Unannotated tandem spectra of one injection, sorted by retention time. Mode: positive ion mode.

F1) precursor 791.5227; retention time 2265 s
x=254.8213 y=1
x=509.2469 y=3
x=537.2936 y=8
x=615.5084 y=8
x=791.5178 y=100

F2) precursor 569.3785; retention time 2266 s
x=285.2984 y=2
x=311.2898 y=8
x=443.2971 y=4
x=457.2519 y=15
x=569.3853 y=100

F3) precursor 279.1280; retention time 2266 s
x=57.0732 y=2
x=65.0406 y=5
x=77.0417 y=6
x=93.0357 y=4
x=121.0287 y=12
x=128.0598 y=1
x=129.0695 y=2
x=133.0190 y=2
x=149.0234 y=100
x=170.0359 y=1
x=171.0379 y=6
x=173.0501 y=6
x=183.0359 y=5
x=201.0463 y=55

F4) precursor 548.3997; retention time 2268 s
x=57.0724 y=2
x=71.0869 y=3
x=137.0203 y=1
x=165.0169 y=4
x=166.0185 y=2
x=193.0124 y=65
x=194.0156 y=23
x=305.1370 y=100
x=306.1428 y=100
x=323.1365 y=2
x=323.1572 y=1
x=324.1441 y=2
x=324.1619 y=3
x=436.2568 y=1

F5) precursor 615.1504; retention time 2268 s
x=147.0681 y=8
x=207.0249 y=18
x=207.0340 y=18
x=209.0319 y=18
x=269.0058 y=7
x=281.0488 y=27
x=282.0543 y=53
x=283.0506 y=14
x=284.0436 y=28
x=284.0606 y=14
x=355.0760 y=23
x=356.0680 y=35
x=357.0703 y=100
x=358.0688 y=32

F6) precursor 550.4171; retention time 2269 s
x=195.0145 y=100
x=305.1431 y=33
x=306.1238 y=8
x=307.1333 y=59
x=308.1445 y=25

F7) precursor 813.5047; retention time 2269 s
x=531.2673 y=16
x=559.2770 y=4
x=813.5026 y=100

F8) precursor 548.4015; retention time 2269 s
x=71.0855 y=2
x=71.0916 y=1
x=165.0199 y=9
x=193.0123 y=72
x=194.0159 y=29
x=305.1365 y=78
x=306.1414 y=100
x=323.1542 y=4

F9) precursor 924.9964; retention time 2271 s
x=198.2222 y=100
x=530.5641 y=27

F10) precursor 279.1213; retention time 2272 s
x=57.0727 y=2
x=65.0413 y=5
x=77.0401 y=4
x=93.0355 y=4
x=95.0053 y=2
x=121.0290 y=9
x=128.0642 y=3
x=129.0701 y=2
x=149.0235 y=100
x=153.0694 y=2
x=171.0358 y=4
x=173.0524 y=8
x=183.0355 y=5
x=201.0474 y=51

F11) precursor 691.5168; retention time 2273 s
x=691.4214 y=4
x=691.4536 y=24
x=691.5066 y=87
x=691.5574 y=100

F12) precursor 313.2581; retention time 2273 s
x=57.0740 y=30
x=80.9478 y=100
x=183.0690 y=13
x=254.1446 y=31
x=257.2510 y=16
x=295.1071 y=34

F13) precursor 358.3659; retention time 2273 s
x=88.0745 y=3
x=229.0379 y=4
x=340.3721 y=14
x=341.0844 y=10
x=341.0956 y=11
x=358.3665 y=100

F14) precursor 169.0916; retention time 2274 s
x=51.0239 y=5
x=65.0404 y=20
x=70.0703 y=11
x=77.0425 y=11
x=89.0406 y=6
x=115.0546 y=100
x=116.0543 y=14
x=140.0474 y=52
x=141.0571 y=15

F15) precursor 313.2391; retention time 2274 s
x=55.0573 y=7
x=57.0740 y=63
x=63.0219 y=7
x=80.9482 y=100
x=91.0580 y=88
x=95.0879 y=45
x=154.0824 y=11
x=213.1035 y=14
x=254.1366 y=44
x=257.2531 y=15
x=313.2393 y=33

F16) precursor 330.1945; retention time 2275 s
x=57.0738 y=34
x=70.0667 y=24
x=88.0751 y=42
x=98.9863 y=11
x=102.0890 y=15
x=106.0908 y=23
x=124.0884 y=41
x=148.0807 y=9
x=207.1261 y=11
x=312.3208 y=100

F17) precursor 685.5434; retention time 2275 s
x=147.0681 y=22
x=221.0821 y=43
x=281.0453 y=27
x=340.9977 y=15
x=341.0229 y=71
x=342.0196 y=35
x=355.0694 y=34
x=356.0651 y=39
x=400.9836 y=14
x=401.9872 y=13
x=429.0778 y=29
x=429.0962 y=19
x=430.0891 y=100
x=569.3691 y=28

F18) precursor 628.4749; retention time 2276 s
x=134.0628 y=10
x=136.0384 y=19
x=248.1576 y=6
x=381.8346 y=7
x=404.1177 y=75
x=415.2342 y=5
x=415.2471 y=13
x=453.3552 y=9
x=467.3706 y=15
x=516.2468 y=100
x=519.5162 y=6
x=570.3572 y=4
x=570.4026 y=6
x=628.4833 y=31

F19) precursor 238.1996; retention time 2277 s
x=65.0415 y=54
x=70.0679 y=23
x=92.0465 y=65
x=118.0597 y=58
x=119.0602 y=15
x=211.0954 y=20
x=221.0859 y=100
x=222.0837 y=20

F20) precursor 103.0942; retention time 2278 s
x=58.0660 y=100
x=59.0663 y=5
x=59.0710 y=12
x=72.0794 y=14
x=74.0949 y=15
x=75.1015 y=3

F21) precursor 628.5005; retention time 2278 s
x=134.0612 y=9
x=136.0332 y=9
x=136.0433 y=45
x=248.1631 y=6
x=397.2720 y=8
x=404.1168 y=95
x=404.1384 y=37
x=415.2643 y=16
x=516.2403 y=81
x=516.2642 y=100

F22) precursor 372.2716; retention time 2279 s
x=73.0481 y=22
x=74.0493 y=19
x=129.0546 y=9
x=149.0363 y=15
x=229.0345 y=19
x=248.9828 y=10
x=249.9862 y=29
x=250.9682 y=41
x=251.9630 y=40
x=266.9976 y=53
x=267.9988 y=100
x=281.0509 y=22
x=282.0481 y=32
x=356.0673 y=78

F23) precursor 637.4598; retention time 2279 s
x=100.0726 y=39
x=256.8184 y=39
x=282.2828 y=29
x=312.2891 y=27
x=338.2970 y=64
x=338.3177 y=43
x=347.8934 y=29
x=356.3202 y=11
x=356.3317 y=22
x=407.2732 y=78
x=465.3159 y=100
x=517.4718 y=26
x=569.4031 y=18
x=637.4511 y=49

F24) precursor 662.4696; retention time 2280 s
x=136.0679 y=52
x=283.2563 y=100
x=283.2747 y=75
x=490.3667 y=99

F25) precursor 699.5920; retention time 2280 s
x=137.0656 y=4
x=654.4347 y=26
x=699.5891 y=100

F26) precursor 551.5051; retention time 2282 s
x=57.0756 y=1
x=67.0561 y=4
x=69.0689 y=5
x=71.0899 y=3
x=80.9505 y=3
x=109.1008 y=7
x=179.0635 y=6
x=221.0849 y=9
x=222.0838 y=7
x=297.3331 y=3
x=379.2422 y=3
x=395.2420 y=6
x=551.5071 y=100

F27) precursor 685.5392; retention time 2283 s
x=207.0350 y=21
x=265.0171 y=12
x=281.0486 y=18
x=324.9851 y=32
x=325.9945 y=19
x=341.0133 y=46
x=342.0146 y=53
x=342.0343 y=10
x=355.0695 y=27
x=356.0747 y=27
x=429.0805 y=59
x=429.1061 y=15
x=430.0730 y=41
x=430.0958 y=100

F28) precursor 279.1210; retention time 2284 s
x=57.0734 y=3
x=65.0411 y=3
x=77.0395 y=4
x=93.0347 y=3
x=121.0303 y=8
x=128.0630 y=3
x=133.0191 y=1
x=149.0247 y=100
x=152.0598 y=1
x=154.0793 y=2
x=171.0355 y=3
x=173.0517 y=8
x=183.0314 y=3
x=201.0477 y=50

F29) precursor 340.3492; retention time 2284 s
x=57.0762 y=56
x=80.9473 y=100

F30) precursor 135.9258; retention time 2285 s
x=51.0252 y=16
x=65.0403 y=85
x=68.9817 y=39
x=77.0399 y=35
x=78.0331 y=10
x=79.0571 y=16
x=91.0535 y=20
x=93.0578 y=23
x=106.0680 y=14
x=107.0738 y=16
x=107.9994 y=15
x=109.0108 y=100
x=120.0814 y=65
x=121.0877 y=28

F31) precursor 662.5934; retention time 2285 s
x=196.8745 y=7
x=283.2593 y=100

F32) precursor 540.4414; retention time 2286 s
x=71.0867 y=12
x=256.2635 y=100
x=256.8186 y=18
x=274.2767 y=13
x=282.2664 y=13
x=282.2740 y=26
x=283.0478 y=37
x=283.2660 y=36
x=284.0448 y=10
x=284.2918 y=86
x=311.2910 y=78
x=327.1988 y=12
x=507.1021 y=26
x=540.4363 y=31

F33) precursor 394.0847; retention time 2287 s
x=80.9476 y=30
x=102.1254 y=11
x=134.1003 y=52
x=150.0217 y=55
x=218.0713 y=100

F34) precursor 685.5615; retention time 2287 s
x=207.0332 y=32
x=221.0801 y=30
x=222.0763 y=19
x=281.0476 y=42
x=341.0115 y=76
x=342.0173 y=86
x=355.0760 y=41
x=356.0751 y=59
x=400.9791 y=28
x=401.9941 y=35
x=429.0730 y=32
x=429.0973 y=47
x=430.0897 y=100
x=538.4852 y=51

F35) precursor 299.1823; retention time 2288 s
x=57.0746 y=3
x=81.0695 y=4
x=267.0192 y=26
x=283.0455 y=20
x=299.1867 y=100

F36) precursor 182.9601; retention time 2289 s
x=56.9460 y=12
x=65.0392 y=13
x=77.0430 y=27
x=80.9777 y=38
x=96.9415 y=19
x=98.9837 y=31
x=105.0344 y=20
x=115.0566 y=100
x=128.0624 y=18
x=140.0456 y=14
x=141.1081 y=14
x=154.0578 y=15
x=168.0675 y=15
x=168.0768 y=15

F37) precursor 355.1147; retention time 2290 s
x=152.0552 y=13
x=152.0665 y=26
x=165.0651 y=100
x=254.8715 y=83
x=266.9964 y=34

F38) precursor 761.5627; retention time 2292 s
x=198.8614 y=3
x=207.0417 y=7
x=248.0161 y=6
x=254.8164 y=6
x=256.8235 y=3
x=258.8217 y=6
x=284.0505 y=4
x=343.0222 y=4
x=441.3275 y=10
x=486.6764 y=5
x=490.6572 y=11
x=497.3808 y=3
x=703.5257 y=9
x=761.5703 y=100

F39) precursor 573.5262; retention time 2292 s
x=196.8593 y=10
x=282.2699 y=19
x=292.2624 y=75
x=294.2719 y=100

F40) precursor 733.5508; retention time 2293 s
x=174.0142 y=25
x=675.3915 y=100
x=675.4189 y=50

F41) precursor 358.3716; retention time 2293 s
x=115.0401 y=19
x=119.8445 y=13
x=152.0595 y=37
x=165.0651 y=31
x=340.3431 y=22
x=341.0897 y=100

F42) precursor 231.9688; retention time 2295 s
x=70.0673 y=10
x=71.0521 y=10
x=98.0571 y=15
x=107.0538 y=4
x=214.1128 y=100

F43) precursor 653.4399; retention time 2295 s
x=91.0506 y=6
x=91.0601 y=3
x=119.0856 y=75
x=133.0612 y=2
x=284.2622 y=3
x=653.4318 y=100

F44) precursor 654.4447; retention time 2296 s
x=91.0607 y=6
x=119.0867 y=79
x=120.0909 y=25
x=133.0620 y=2
x=654.4432 y=100

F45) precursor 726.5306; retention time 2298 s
x=119.0880 y=4
x=653.4282 y=36
x=685.4509 y=28
x=726.5253 y=100

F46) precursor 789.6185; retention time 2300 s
x=258.8114 y=8
x=490.6523 y=3
x=704.6001 y=10
x=789.6237 y=100

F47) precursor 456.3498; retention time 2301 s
x=81.0695 y=3
x=227.1995 y=33
x=256.2569 y=21
x=456.3433 y=100

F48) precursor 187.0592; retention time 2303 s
x=59.9323 y=62
x=60.9443 y=13
x=86.9470 y=20
x=87.9334 y=3
x=100.9540 y=100
x=101.9665 y=36
x=115.0440 y=12
x=116.9503 y=7
x=116.9558 y=9
x=117.9633 y=9
x=128.9649 y=34

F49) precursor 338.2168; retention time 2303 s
x=55.0603 y=39
x=57.0720 y=42
x=67.0591 y=36
x=69.0750 y=34
x=81.0765 y=28
x=95.0893 y=36
x=97.0669 y=24
x=97.0980 y=24
x=109.1040 y=39
x=149.1376 y=30
x=184.1714 y=34
x=293.1001 y=37
x=303.2997 y=32
x=321.3120 y=100

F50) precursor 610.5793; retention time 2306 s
x=147.0652 y=5
x=221.0860 y=21
x=265.0162 y=5
x=267.0010 y=30
x=281.0500 y=30
x=282.2812 y=9
x=310.3115 y=7
x=326.9666 y=8
x=355.0680 y=100
x=356.0736 y=7
x=400.9875 y=21
x=415.0400 y=7
x=489.0389 y=6
x=610.5815 y=9

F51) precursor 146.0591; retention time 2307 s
x=56.0555 y=6
x=57.9352 y=18
x=58.0725 y=6
x=59.9323 y=100
x=60.9418 y=30
x=87.0470 y=5
x=91.0526 y=13
x=100.9518 y=5
x=100.9579 y=27
x=104.9281 y=38
x=118.0642 y=13
x=128.0760 y=24
x=128.9672 y=3
x=131.0777 y=12

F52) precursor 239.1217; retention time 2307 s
x=58.0747 y=3
x=77.0406 y=4
x=102.1298 y=100
x=109.0975 y=13
x=145.0787 y=15
x=183.0736 y=12
x=222.0846 y=13
x=239.1218 y=67

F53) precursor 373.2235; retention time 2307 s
x=73.0496 y=4
x=102.0611 y=3
x=250.9669 y=21
x=252.9550 y=16
x=252.9730 y=16
x=266.9986 y=17
x=267.0201 y=21
x=268.0096 y=11
x=268.9996 y=30
x=357.0650 y=100
x=373.2205 y=72

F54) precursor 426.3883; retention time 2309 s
x=80.9475 y=33
x=101.0626 y=87
x=128.0721 y=98
x=196.8683 y=69
x=366.1863 y=71
x=409.2720 y=100

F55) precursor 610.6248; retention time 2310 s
x=147.0697 y=13
x=198.8674 y=8
x=221.0793 y=23
x=266.9956 y=29
x=281.0477 y=21
x=281.0733 y=8
x=282.2723 y=24
x=310.2984 y=20
x=310.3280 y=12
x=355.0673 y=100
x=355.1050 y=7
x=356.0801 y=11
x=400.9762 y=10
x=565.5730 y=39

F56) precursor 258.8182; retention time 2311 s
x=135.0827 y=20
x=139.0338 y=30
x=174.0134 y=100

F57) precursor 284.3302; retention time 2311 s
x=73.0303 y=11
x=77.0407 y=8
x=79.0517 y=8
x=80.0486 y=3
x=80.9496 y=42
x=82.9452 y=20
x=89.0604 y=22
x=105.0332 y=30
x=107.9685 y=9
x=149.0612 y=41
x=213.1220 y=13
x=266.1428 y=14
x=284.3343 y=100

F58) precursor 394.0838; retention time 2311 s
x=80.9485 y=39
x=102.1299 y=9
x=107.9655 y=6
x=107.9743 y=6
x=134.0987 y=54
x=160.0359 y=23
x=184.9853 y=8
x=218.0745 y=73
x=251.1666 y=10
x=252.1617 y=20
x=293.1113 y=32
x=322.2551 y=100
x=323.2508 y=67
x=323.2678 y=50

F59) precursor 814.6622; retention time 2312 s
x=80.9445 y=5
x=814.6616 y=100

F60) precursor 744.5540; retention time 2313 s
x=80.9463 y=15
x=425.3419 y=100

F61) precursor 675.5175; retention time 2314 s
x=439.7520 y=9
x=675.5203 y=100

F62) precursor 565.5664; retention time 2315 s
x=281.2897 y=6
x=282.2827 y=53
x=299.3062 y=18
x=309.3073 y=10
x=309.3309 y=34
x=310.3176 y=100
x=327.3232 y=7
x=327.3423 y=18
x=565.5591 y=21

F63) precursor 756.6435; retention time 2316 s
x=80.9456 y=12
x=255.2355 y=5
x=483.3646 y=94
x=721.5754 y=44
x=756.6405 y=100

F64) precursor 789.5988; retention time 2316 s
x=196.8716 y=10
x=254.8185 y=3
x=258.8227 y=11
x=263.8957 y=8
x=601.5184 y=17
x=789.5942 y=100

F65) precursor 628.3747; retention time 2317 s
x=134.0683 y=4
x=136.0356 y=3
x=174.9986 y=2
x=207.0275 y=4
x=404.1076 y=14
x=404.1332 y=5
x=404.1410 y=16
x=516.2344 y=14
x=516.2621 y=27
x=628.3826 y=100

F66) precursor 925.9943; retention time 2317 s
x=198.2205 y=84
x=531.5810 y=100

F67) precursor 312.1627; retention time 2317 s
x=67.0560 y=37
x=73.0293 y=64
x=99.0447 y=60
x=276.1946 y=100

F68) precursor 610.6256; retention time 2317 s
x=221.0735 y=11
x=266.9965 y=28
x=281.0474 y=15
x=281.2779 y=7
x=281.3017 y=8
x=282.2829 y=27
x=299.3038 y=11
x=309.3266 y=8
x=310.3084 y=39
x=355.0735 y=100
x=384.9455 y=10
x=400.9767 y=12
x=565.5475 y=22
x=565.5769 y=50

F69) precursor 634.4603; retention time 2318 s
x=80.9449 y=3
x=344.7705 y=25
x=634.4552 y=100

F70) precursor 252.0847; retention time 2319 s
x=73.0325 y=5
x=106.0676 y=18
x=196.0632 y=100
x=252.0854 y=45

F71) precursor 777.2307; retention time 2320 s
x=267.0005 y=57
x=281.0509 y=89
x=341.0226 y=71
x=342.0224 y=81
x=355.0640 y=93
x=356.0728 y=87
x=371.1010 y=80
x=372.1011 y=93
x=429.0935 y=58
x=430.0921 y=66
x=445.1120 y=53
x=446.1211 y=61
x=724.4844 y=44
x=742.1834 y=100

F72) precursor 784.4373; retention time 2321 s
x=198.8653 y=24
x=256.8195 y=100
x=372.7360 y=56
x=374.7370 y=34
x=376.7492 y=22
x=432.6956 y=96
x=434.7026 y=24
x=548.6224 y=54
x=550.5993 y=41
x=666.4946 y=75
x=668.4872 y=45
x=749.6082 y=32
x=749.6282 y=71
x=766.6022 y=48

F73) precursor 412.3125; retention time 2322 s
x=72.0828 y=4
x=87.0451 y=4
x=212.2443 y=26
x=227.2022 y=40
x=230.2365 y=40
x=230.2508 y=53
x=230.2653 y=13
x=320.2523 y=100
x=371.1651 y=33
x=412.3068 y=72

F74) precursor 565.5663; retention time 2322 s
x=281.2877 y=13
x=281.3012 y=10
x=282.2819 y=82
x=282.3064 y=2
x=299.3153 y=13
x=309.3239 y=29
x=310.3136 y=100
x=327.3380 y=34
x=367.8054 y=3
x=565.5603 y=87

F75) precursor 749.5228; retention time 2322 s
x=749.4755 y=24
x=749.5276 y=100
x=749.5617 y=5
x=749.5922 y=9
x=749.6841 y=19

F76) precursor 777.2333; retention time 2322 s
x=266.9935 y=34
x=268.0048 y=34
x=281.0520 y=82
x=282.0568 y=63
x=341.0154 y=28
x=355.0649 y=29
x=356.0685 y=100
x=371.1072 y=60
x=372.1075 y=62
x=429.0797 y=23
x=430.1058 y=28
x=445.1261 y=59
x=446.1204 y=42
x=503.0996 y=29

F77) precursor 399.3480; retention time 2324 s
x=80.9498 y=8
x=107.9713 y=6
x=111.0448 y=9
x=129.0506 y=20
x=129.0596 y=20
x=133.0986 y=13
x=175.0163 y=100
x=198.8672 y=62
x=241.1015 y=9
x=381.3112 y=34

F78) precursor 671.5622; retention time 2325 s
x=72.0863 y=9
x=119.0837 y=100
x=204.0572 y=63
x=654.4183 y=85
x=671.5696 y=29

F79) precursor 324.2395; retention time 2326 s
x=59.0521 y=3
x=149.0228 y=12
x=171.0427 y=13
x=201.0464 y=100
x=279.0906 y=44
x=279.1027 y=16

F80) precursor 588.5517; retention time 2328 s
x=256.8320 y=1
x=283.2731 y=4
x=586.6843 y=1
x=588.5537 y=100

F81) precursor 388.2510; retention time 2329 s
x=73.0497 y=19
x=147.0629 y=6
x=149.0446 y=7
x=205.0098 y=6
x=222.9377 y=6
x=248.9941 y=10
x=250.9635 y=19
x=250.9783 y=11
x=265.0101 y=12
x=266.9991 y=84
x=268.9828 y=7
x=281.0512 y=11
x=355.0703 y=100
x=371.0944 y=13

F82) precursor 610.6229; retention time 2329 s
x=207.0398 y=11
x=221.0905 y=14
x=265.0163 y=10
x=266.9984 y=28
x=281.0516 y=24
x=281.2874 y=21
x=282.2795 y=46
x=299.3015 y=18
x=309.3187 y=23
x=310.3091 y=77
x=355.0695 y=85
x=415.0212 y=18
x=565.5410 y=22
x=565.5688 y=100

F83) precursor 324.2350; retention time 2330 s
x=82.9423 y=15
x=82.9892 y=2
x=95.0005 y=2
x=149.0258 y=6
x=201.0469 y=45
x=279.0921 y=100

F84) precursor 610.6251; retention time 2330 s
x=147.0659 y=12
x=221.0868 y=10
x=266.9982 y=17
x=281.0568 y=12
x=281.2889 y=11
x=282.2764 y=30
x=299.3057 y=12
x=309.3232 y=12
x=310.3087 y=61
x=327.3414 y=11
x=355.0693 y=50
x=415.0320 y=11
x=565.5607 y=100
x=565.6003 y=15

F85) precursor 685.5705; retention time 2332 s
x=73.0471 y=16
x=147.0625 y=17
x=207.0390 y=11
x=281.0513 y=13
x=282.0504 y=31
x=341.0141 y=100
x=342.0146 y=33
x=342.0353 y=13
x=356.0641 y=24
x=400.9703 y=12
x=429.0857 y=45
x=429.1077 y=13
x=430.0745 y=40
x=430.0969 y=60

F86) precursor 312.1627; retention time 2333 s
x=97.1000 y=16
x=98.9822 y=100

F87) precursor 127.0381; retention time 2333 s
x=53.0025 y=3
x=53.0451 y=10
x=56.0535 y=8
x=57.9370 y=72
x=59.9340 y=100
x=80.0474 y=10
x=81.0486 y=13

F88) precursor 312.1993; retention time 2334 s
x=55.0569 y=33
x=60.0806 y=78
x=73.0295 y=95
x=80.9457 y=100

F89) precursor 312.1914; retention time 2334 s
x=69.0703 y=30
x=73.0319 y=52
x=80.9493 y=100
x=89.0672 y=35
x=312.1929 y=65

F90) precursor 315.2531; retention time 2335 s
x=80.9500 y=100
x=82.9456 y=18
x=185.1134 y=35
x=249.9836 y=40
x=282.0498 y=50

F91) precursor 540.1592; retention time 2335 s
x=89.0599 y=10
x=148.0657 y=20
x=281.0502 y=56
x=282.0525 y=9
x=283.0394 y=90
x=283.2619 y=61
x=285.0336 y=19
x=327.1944 y=40
x=330.9603 y=40
x=417.0269 y=34
x=507.0966 y=100

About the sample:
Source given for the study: vinegar
MS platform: Agilent 5977B,  TripleTOF5600
Sample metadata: material: commercial vinegar
Data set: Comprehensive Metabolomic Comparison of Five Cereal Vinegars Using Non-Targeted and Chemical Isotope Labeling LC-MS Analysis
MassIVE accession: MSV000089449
